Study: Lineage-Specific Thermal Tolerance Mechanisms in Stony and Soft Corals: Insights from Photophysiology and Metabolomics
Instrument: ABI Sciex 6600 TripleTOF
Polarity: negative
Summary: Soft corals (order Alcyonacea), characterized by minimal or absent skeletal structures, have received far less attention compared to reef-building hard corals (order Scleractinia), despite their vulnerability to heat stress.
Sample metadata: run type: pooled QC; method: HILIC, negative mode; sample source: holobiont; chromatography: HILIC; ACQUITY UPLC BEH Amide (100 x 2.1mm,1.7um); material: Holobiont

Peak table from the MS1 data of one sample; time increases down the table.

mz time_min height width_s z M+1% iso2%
840.542 1.46 9.6e3 5 1 49 -
255.042 1.46 7.5e3 4 - - -
1050.562 1.47 1.3e4 23 - - -
686.235 1.47 6.1e3 11 - - -
928.663 1.47 5.7e3 13 - - -
725.204 1.47 4.1e3 24 - - -
539.146 1.47 4.1e3 9 - - -
1047.547 1.47 4.1e3 19 - - -
708.499 1.47 3.5e3 5 - - -
657.238 1.47 3.4e3 5 - - -
609.342 1.48 1.7e4 9 1 26 -
655.327 1.48 1.5e4 10 1 32 -
607.327 1.48 9.9e3 9 - - -
391.111 1.48 8.9e3 5 - - -
911.573 1.48 6.2e3 5 - - -
336.037 1.48 5.7e3 6 - - -
633.339 1.48 5.2e3 7 - - -
610.341 1.48 5.1e3 9 - - -
621.280 1.48 3.8e3 7 - - -
389.192 1.48 2.9e3 9 - - -
390.101 1.49 3.2e4 7 - - -
603.297 1.49 7.5e3 8 - - -
605.312 1.49 6.0e3 8 - - -
591.334 1.49 6.0e3 8 - - -
572.266 1.50 2.3e4 6 - - -
171.027 1.50 5.1e3 6 - - -
173.006 1.50 4.8e3 36 - - -
205.034 1.50 3.8e3 15 - - -
142.014 1.51 1.6e4 13 - - -
295.089 1.51 4.1e3 11 - - -
575.329 1.51 4.1e3 4 - - -
608.327 1.51 3.6e3 6 - - -
246.062 1.52 8.5e3 9 - - -
254.032 1.53 2.5e4 25 - - -
551.336 1.53 2.0e4 7 - - -
232.044 1.53 1.8e4 15 - - -
491.317 1.53 1.7e4 7 1 27 -
527.288 1.53 1.0e4 7 - - -
576.290 1.53 7.0e3 8 - - -
710.516 1.53 5.1e3 9 - - -
389.083 1.53 4.4e3 8 - - -
245.054 1.53 2.8e3 5 - - -
573.315 1.54 2.7e4 8 - - -
595.326 1.54 1.9e4 6 1 28 -
437.119 1.54 1.6e4 25 - - -
250.070 1.54 1.5e4 28 - - -
523.255 1.54 1.3e4 7 - - -
228.049 1.54 1.0e4 25 - - -
255.051 1.54 9.1e3 7 - - -
554.306 1.54 9.0e3 10 - - -
198.039 1.54 8.7e3 23 - - -
337.101 1.54 7.0e3 52 - - -
346.085 1.54 5.7e3 11 - - -
124.003 1.54 5.5e3 23 - - -
231.073 1.54 5.5e3 20 - - -
270.068 1.54 5.2e3 5 - - -
834.577 1.54 4.9e3 4 - - -
244.025 1.54 4.8e3 24 - - -
737.407 1.54 4.6e3 15 - - -
277.100 1.54 4.4e3 4 - - -
322.022 1.54 3.6e3 3 - - -
275.199 1.55 1.6e4 10 1 21 -
253.091 1.55 1.6e4 23 - - -
347.256 1.55 1.2e4 5 - - -
175.016 1.55 8.5e3 12 - - -
558.286 1.55 7.0e3 14 - - -
271.055 1.55 7.0e3 24 - - -
439.130 1.55 6.3e3 25 - - -
391.130 1.55 5.7e3 3 - - -
568.306 1.55 4.7e3 5 - - -
413.171 1.55 4.1e3 3 - - -
447.126 1.55 4.0e3 12 - - -
637.278 1.55 2.8e3 3 - - -
383.277 1.57 4.2e4 6 1 28 -
593.311 1.57 2.0e4 5 1 27 -
549.318 1.57 1.1e4 9 - - -
1037.555 1.57 9.3e3 28 - - -
376.085 1.57 8.0e3 11 - - -
911.428 1.57 7.0e3 7 - - -
692.382 1.57 6.3e3 5 - - -
909.415 1.57 5.2e3 6 - - -
425.115 1.57 5.0e3 18 - - -
171.101 1.57 3.7e3 7 - - -
923.534 1.57 3.3e3 7 - - -
193.060 1.57 2.9e3 9 - - -
935.568 1.58 4.4e4 21 1 63 -
567.333 1.58 2.5e4 7 - - -
489.302 1.58 1.6e4 13 1 27 -
487.286 1.58 8.7e3 7 - - -
273.185 1.58 7.5e3 7 - - -
317.209 1.58 4.5e3 11 - - -
1013.561 1.58 4.1e3 6 - - -
75.008 1.59 2.9e4 28 - - -
346.091 1.59 6.0e3 9 - - -
969.517 1.59 5.7e3 25 - - -
283.065 1.59 4.5e3 15 - - -
373.100 1.59 4.4e3 7 - - -
251.099 1.59 4.1e3 22 - - -
741.510 1.59 3.9e3 5 - - -
151.997 1.59 2.9e3 11 - - -
859.605 1.59 2.8e3 7 - - -
1035.544 1.60 2.8e4 30 1 60 -
300.069 1.60 9.6e3 15 - - -
587.161 1.60 8.1e3 23 - - -
570.189 1.60 6.9e3 11 - - -
903.544 1.60 6.7e3 27 - - -
521.246 1.60 5.6e3 8 - - -
565.327 1.60 5.0e3 8 - - -
889.565 1.60 4.6e3 10 - - -
1033.529 1.60 4.5e3 27 - - -
368.212 1.60 4.4e3 8 - - -
467.137 1.61 1.9e4 27 1 28 -
589.279 1.61 1.7e4 8 1 38 -
485.270 1.61 1.6e4 8 1 27 -
157.011 1.61 5.1e3 15 - - -
281.066 1.61 4.9e3 11 - - -
483.156 1.61 4.1e3 9 - - -
449.131 1.61 4.0e3 11 - - -
256.034 1.61 2.7e3 5 - - -
1039.567 1.61 2.7e3 7 - - -
367.112 1.62 3.4e4 52 - - -
116.928 1.62 3.2e4 67 - - -
265.055 1.62 1.5e4 25 - - -
891.577 1.62 8.6e3 11 1 67 34
463.287 1.62 7.2e3 9 - - -
523.304 1.62 6.6e3 9 - - -
759.487 1.62 4.1e3 7 - - -
243.016 1.63 2.1e4 18 - - -
114.935 1.63 9.7e3 74 - - -
484.113 1.63 6.8e3 16 - - -
203.055 1.63 6.7e3 11 - - -
575.279 1.63 5.5e3 11 - - -
210.038 1.63 5.0e3 25 - - -
804.541 1.63 3.7e3 19 - - -
223.028 1.63 3.6e3 79 - - -
330.079 1.63 3.1e3 4 - - -
1034.530 1.63 2.9e3 7 - - -
323.182 1.63 2.8e3 7 - - -
379.104 1.64 1.0e4 13 - - -
371.106 1.64 9.1e3 48 - - -
345.090 1.64 8.1e3 12 - - -
353.095 1.64 7.8e3 32 - - -
267.096 1.64 7.8e3 17 - - -
394.223 1.64 7.4e3 25 - - -
834.568 1.64 7.0e3 6 - - -
353.132 1.64 6.9e3 34 - - -
862.561 1.64 5.8e3 7 - - -
525.129 1.64 5.0e3 11 - - -
199.060 1.64 4.2e3 29 - - -
907.539 1.64 3.9e3 15 - - -
76.969 1.64 3.3e3 11 - - -
496.149 1.64 3.1e3 9 - - -
303.229 1.64 3.0e3 9 - - -
201.148 1.66 2.5e4 5 - - -
230.067 1.66 1.6e4 58 - - -
253.046 1.66 9.2e3 23 - - -
142.050 1.66 8.9e3 31 - - -
267.143 1.66 5.5e3 48 - - -
483.265 1.66 4.9e3 13 - - -
908.549 1.66 4.2e3 9 - - -
582.203 1.66 3.9e3 10 - - -
1064.573 1.66 3.3e3 9 - - -
538.308 1.67 4.2e4 9 1 35 -
863.548 1.67 1.9e4 10 - - -
273.053 1.67 1.6e4 11 - - -
387.132 1.67 1.5e4 19 - - -
414.093 1.67 5.5e3 12 - - -
428.109 1.67 5.4e3 7 - - -
295.152 1.67 5.1e3 10 - - -
996.536 1.67 4.7e3 31 - - -
667.327 1.67 4.6e3 9 - - -
197.079 1.67 3.9e3 3 - - -
623.337 1.67 3.4e3 5 - - -
342.085 1.67 3.2e3 9 - - -
172.097 1.67 2.9e3 7 - - -
241.081 1.68 2.3e4 11 - - -
641.311 1.68 1.7e4 11 1 32 -
448.278 1.68 8.9e3 7 - - -
861.537 1.68 5.5e3 13 - - -
277.142 1.68 4.9e3 9 - - -
171.101 1.68 3.2e3 3 - - -
121.028 1.68 2.6e3 8 - - -
535.299 1.69 1.5e4 16 1 32 -
383.203 1.69 1.2e4 7 - - -
481.252 1.69 8.9e3 14 - - -
340.148 1.69 7.4e3 13 - - -
836.537 1.69 5.9e3 9 - - -
563.315 1.69 5.1e3 6 - - -
270.060 1.69 4.6e3 5 - - -
601.284 1.69 4.2e3 6 - - -
301.215 1.69 3.7e3 7 - - -
378.192 1.69 3.5e3 18 - - -
779.566 1.69 3.1e3 8 - - -
573.273 1.70 1.2e4 19 - - -
857.597 1.70 8.3e3 7 - - -
600.296 1.70 4.6e3 20 - - -
586.205 1.70 4.5e3 4 - - -
321.073 1.70 3.6e3 11 - - -
194.044 1.70 3.4e3 18 - - -
446.119 1.71 2.8e4 9 1 23 -
664.351 1.71 1.7e4 5 1 39 -
478.299 1.71 4.3e3 5 - - -
862.544 1.71 3.1e3 3 - - -
537.301 1.72 2.3e4 8 - - -
219.050 1.72 1.8e4 50 - - -
597.322 1.72 1.8e4 7 1 35 -
266.149 1.72 1.0e4 73 - - -
260.075 1.72 8.3e3 17 - - -
449.135 1.72 5.9e3 6 - - -
237.050 1.72 5.6e3 27 - - -
403.127 1.72 5.4e3 7 - - -
394.119 1.72 5.0e3 9 - - -
377.152 1.72 4.4e3 19 - - -
316.101 1.72 4.2e3 9 - - -
272.075 1.73 2.0e4 28 - - -
187.096 1.73 8.0e3 4 - - -
331.139 1.73 7.6e3 3 - - -
349.147 1.73 5.2e3 3 - - -
699.352 1.73 4.5e3 32 - - -
214.071 1.73 4.2e3 5 - - -
673.337 1.73 3.7e3 7 - - -
736.522 1.73 3.3e3 8 - - -
202.070 1.75 2.3e4 29 - - -
383.106 1.75 9.8e3 56 - - -
746.504 1.75 8.9e3 11 1 44 -
203.079 1.75 5.8e3 27 - - -
355.076 1.75 5.8e3 6 - - -
289.069 1.75 5.5e3 5 - - -
351.214 1.76 3.5e4 12 1 19 -
390.152 1.76 3.4e4 6 - - -
170.995 1.76 2.4e4 20 - - -
265.108 1.76 2.0e4 7 1 22 -
277.106 1.76 1.9e4 5 - - -
419.125 1.76 1.1e4 24 - - -
408.111 1.76 8.6e3 28 - - -
391.208 1.76 8.0e3 17 - - -
435.118 1.76 8.0e3 11 - - -
824.651 1.76 6.9e3 5 - - -
114.019 1.76 4.4e3 21 - - -
499.115 1.76 3.5e3 12 - - -
624.422 1.76 2.9e3 5 - - -
391.134 1.77 2.7e4 13 - - -
939.599 1.77 2.0e4 12 - - -
550.309 1.77 1.6e4 7 - - -
207.050 1.77 1.5e4 10 - - -
585.208 1.77 1.3e4 8 1 47 -
379.108 1.77 1.2e4 7 - - -
246.060 1.77 1.0e4 14 - - -
227.032 1.77 9.3e3 13 - - -
566.212 1.77 6.2e3 14 - - -
930.608 1.77 6.1e3 8 - - -
928.661 1.77 5.6e3 9 - - -
576.239 1.77 4.9e3 27 - - -
151.040 1.77 4.4e3 5 - - -
372.134 1.78 2.2e4 8 - - -
844.600 1.78 1.9e4 9 - - -
572.267 1.78 1.9e4 13 - - -
523.259 1.78 1.8e4 7 - - -
540.275 1.78 1.7e4 9 1 37 -
278.097 1.78 1.4e4 8 - - -
315.194 1.78 1.3e4 4 - - -
183.074 1.78 1.2e4 7 - - -
421.090 1.78 1.0e4 13 - - -
291.142 1.78 6.3e3 12 - - -
89.024 1.78 6.2e3 11 - - -
549.321 1.78 6.2e3 7 - - -
822.632 1.78 6.0e3 5 - - -
755.417 1.78 5.9e3 18 - - -
474.257 1.78 5.3e3 36 - - -
930.599 1.78 5.2e3 7 - - -
873.633 1.79 3.9e4 7 1 55 14
187.023 1.79 3.9e4 37 - - -
305.085 1.79 3.3e4 9 - - -
870.656 1.79 2.7e4 7 - - -
392.139 1.79 2.2e4 17 - - -
101.024 1.79 2.0e4 10 - - -
350.107 1.79 1.7e4 7 - - -
337.234 1.79 1.7e4 4 - - -
868.638 1.79 1.5e4 5 1 54 -
255.059 1.79 1.3e4 20 - - -
306.085 1.79 1.2e4 5 - - -
332.096 1.79 8.7e3 9 - - -
71.014 1.79 7.3e3 13 - - -
595.184 1.79 6.9e3 6 - - -
544.306 1.79 6.8e3 3 - - -
208.051 1.79 6.7e3 5 - - -
289.067 1.79 4.9e3 9 - - -
295.078 1.79 4.9e3 7 - - -
926.639 1.79 4.3e3 14 - - -
352.103 1.79 3.9e3 5 - - -
131.034 1.80 1.5e4 9 - - -
261.015 1.80 5.7e3 10 - - -
418.089 1.80 3.2e3 6 - - -
911.569 1.81 4.3e4 10 1 75 -
720.490 1.81 3.9e4 10 1 48 -
356.143 1.81 3.8e4 13 - - -
845.603 1.81 3.3e4 8 - - -
724.518 1.81 2.9e4 15 - - -
349.199 1.81 2.6e4 5 1 23 -
859.610 1.81 2.6e4 10 1 55 -
794.604 1.81 2.4e4 7 1 43 -
832.590 1.81 2.2e4 10 1 53 38
856.637 1.81 2.1e4 6 - - -
857.616 1.81 1.9e4 3 - - -
909.556 1.81 1.6e4 15 - - -
538.260 1.81 1.4e4 5 - - -
354.117 1.81 1.2e4 11 - - -
159.029 1.81 9.8e3 11 - - -
331.189 1.81 9.7e3 3 - - -
413.176 1.81 7.6e3 11 - - -
216.050 1.81 5.3e3 58 - - -
200.002 1.81 4.8e3 9 - - -
348.089 1.81 4.5e3 12 - - -
547.303 1.81 4.5e3 3 - - -
487.286 1.81 3.2e3 5 - - -
160.037 1.81 3.2e3 9 - - -
432.104 1.82 4.3e4 16 1 29 12
519.315 1.82 4.3e4 6 1 30 -
818.580 1.82 3.3e4 9 1 50 40
937.567 1.82 1.9e4 22 1 61 -
842.625 1.82 1.9e4 7 1 55 -
940.607 1.82 1.2e4 15 1 73 31
494.234 1.82 1.1e4 3 - - -
84.009 1.82 1.1e4 9 - - -
284.042 1.82 1.0e4 8 - - -
305.173 1.82 9.3e3 5 - - -
232.028 1.82 8.2e3 13 - - -
403.091 1.82 7.1e3 14 - - -
498.192 1.82 5.4e3 11 - - -
497.269 1.82 4.8e3 5 - - -
796.240 1.82 4.0e3 7 - - -
983.565 1.82 3.4e3 8 - - -
377.117 1.84 3.2e4 11 - - -
367.209 1.84 2.9e4 6 1 21 -
572.168 1.84 1.7e4 12 1 40 -
521.283 1.84 1.5e4 10 - - -
462.114 1.84 1.4e4 16 - - -
453.122 1.84 1.4e4 8 1 30 -
653.373 1.84 1.2e4 12 1 33 -
463.151 1.84 1.2e4 13 - - -
191.018 1.84 1.1e4 27 - - -
821.601 1.84 8.7e3 7 - - -
545.290 1.84 7.1e3 4 - - -
214.031 1.84 6.5e3 29 - - -
323.183 1.84 5.9e3 9 - - -
363.178 1.84 5.2e3 28 - - -
458.136 1.84 5.1e3 9 - - -
393.142 1.84 5.0e3 19 - - -
708.376 1.84 4.4e3 3 - - -
321.168 1.84 4.2e3 8 - - -
454.207 1.84 4.0e3 10 - - -
579.192 1.84 3.4e3 5 - - -
177.037 1.84 3.2e3 46 - - -
552.192 1.84 3.0e3 4 - - -
234.043 1.85 3.8e4 32 1 10 -
337.069 1.85 2.2e4 13 - - -
264.062 1.85 2.0e4 12 - - -
387.086 1.85 1.6e4 34 - - -
167.081 1.85 1.4e4 13 - - -
910.560 1.85 1.3e4 8 - - -
300.073 1.85 1.1e4 12 - - -
849.460 1.85 9.1e3 8 1 45 -
253.047 1.85 8.4e3 12 - - -
357.146 1.85 6.9e3 12 - - -
878.609 1.85 5.3e3 5 - - -
768.592 1.85 4.7e3 3 - - -
364.081 1.85 3.5e3 21 - - -
266.033 1.85 3.1e3 6 - - -
378.091 1.86 3.2e4 25 - - -
522.267 1.86 2.7e4 12 1 43 -
754.575 1.86 2.6e4 6 1 41 -
423.103 1.86 2.0e4 13 1 19 -
780.584 1.86 1.1e4 13 1 38 -
884.600 1.86 6.3e3 4 - - -
517.299 1.86 5.6e3 6 - - -
790.544 1.87 1.7e4 10 1 54 -
793.575 1.87 1.3e4 9 - - -
725.524 1.87 9.1e3 13 - - -
778.567 1.87 8.2e3 20 - - -
245.035 1.87 6.2e3 9 - - -
464.151 1.87 5.6e3 9 - - -
328.112 1.87 5.4e3 9 - - -
880.624 1.87 4.5e3 7 - - -
256.083 1.87 4.3e3 10 - - -
896.599 1.88 3.8e4 7 1 56 -
789.541 1.88 1.9e4 7 - - -
138.021 1.88 1.5e4 11 - - -
762.523 1.88 1.3e4 7 1 46 -
365.194 1.88 1.3e4 15 - - -
317.210 1.88 8.7e3 7 - - -
278.101 1.88 8.4e3 27 - - -
764.532 1.88 8.2e3 9 - - -
840.593 1.88 7.8e3 6 - - -
139.050 1.88 5.4e3 13 - - -
384.107 1.88 5.2e3 14 - - -
583.354 1.88 4.3e3 14 - - -
376.114 1.88 4.3e3 9 - - -
388.085 1.88 3.7e3 12 - - -
395.167 1.88 3.2e3 28 - - -
290.080 1.88 3.1e3 7 - - -
